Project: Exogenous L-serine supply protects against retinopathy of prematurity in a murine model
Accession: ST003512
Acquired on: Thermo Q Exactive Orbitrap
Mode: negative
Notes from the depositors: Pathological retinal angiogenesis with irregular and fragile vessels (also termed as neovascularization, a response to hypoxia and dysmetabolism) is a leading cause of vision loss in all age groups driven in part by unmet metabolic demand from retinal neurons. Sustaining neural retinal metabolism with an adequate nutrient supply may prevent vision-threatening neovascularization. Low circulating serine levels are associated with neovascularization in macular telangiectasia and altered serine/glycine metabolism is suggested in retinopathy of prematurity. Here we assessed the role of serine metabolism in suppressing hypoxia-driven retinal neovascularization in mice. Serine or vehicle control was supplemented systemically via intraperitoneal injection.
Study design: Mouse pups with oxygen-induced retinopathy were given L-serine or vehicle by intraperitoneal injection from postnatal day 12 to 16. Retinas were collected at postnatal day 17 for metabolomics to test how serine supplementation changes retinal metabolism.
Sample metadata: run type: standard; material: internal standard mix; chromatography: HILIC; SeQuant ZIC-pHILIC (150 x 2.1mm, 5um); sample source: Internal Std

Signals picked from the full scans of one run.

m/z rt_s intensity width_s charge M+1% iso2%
84.699 759 6.4e3 23 - - -
336.886 760 2.0e4 30 - - -
196.927 760 1.6e4 11 - - -
313.003 760 9.0e3 19 - - -
288.948 760 8.0e3 23 - - -
410.148 760 7.4e3 21 - - -
232.923 760 7.1e3 12 - - -
292.868 760 5.8e3 29 - - -
209.029 761 3.6e4 20 - - -
77.027 761 2.0e4 12 - - -
96.951 761 1.6e4 10 - - -
337.033 761 1.1e4 8 - - -
206.018 761 1.1e4 6 - - -
146.044 761 1.1e4 5 - - -
372.834 761 8.5e3 24 - - -
354.871 761 6.7e3 32 - - -
117.000 761 6.2e3 11 - - -
190.034 761 5.8e3 14 - - -
348.902 763 3.7e4 10 1 19 13
330.891 763 1.0e4 22 - - -
74.023 763 7.4e3 31 - - -
426.879 763 6.4e3 12 - - -
106.060 763 6.2e3 25 - - -
350.890 764 7.9e3 18 - - -
232.892 764 7.1e3 15 - - -
272.913 765 3.2e4 7 - - -
314.869 765 2.0e4 16 - - -
332.880 765 2.0e4 20 - - -
256.899 765 1.1e4 10 - - -
174.894 765 1.1e4 19 - - -
409.135 765 9.3e3 15 - - -
96.924 765 8.5e3 16 - - -
394.835 765 8.1e3 12 - - -
194.976 767 3.4e4 7 - - -
96.993 767 1.5e4 16 - - -
134.041 767 9.6e3 19 - - -
78.383 767 9.5e3 16 - - -
462.303 767 8.1e3 19 - - -
78.353 767 7.1e3 16 - - -
69.916 767 5.6e3 94 - - -
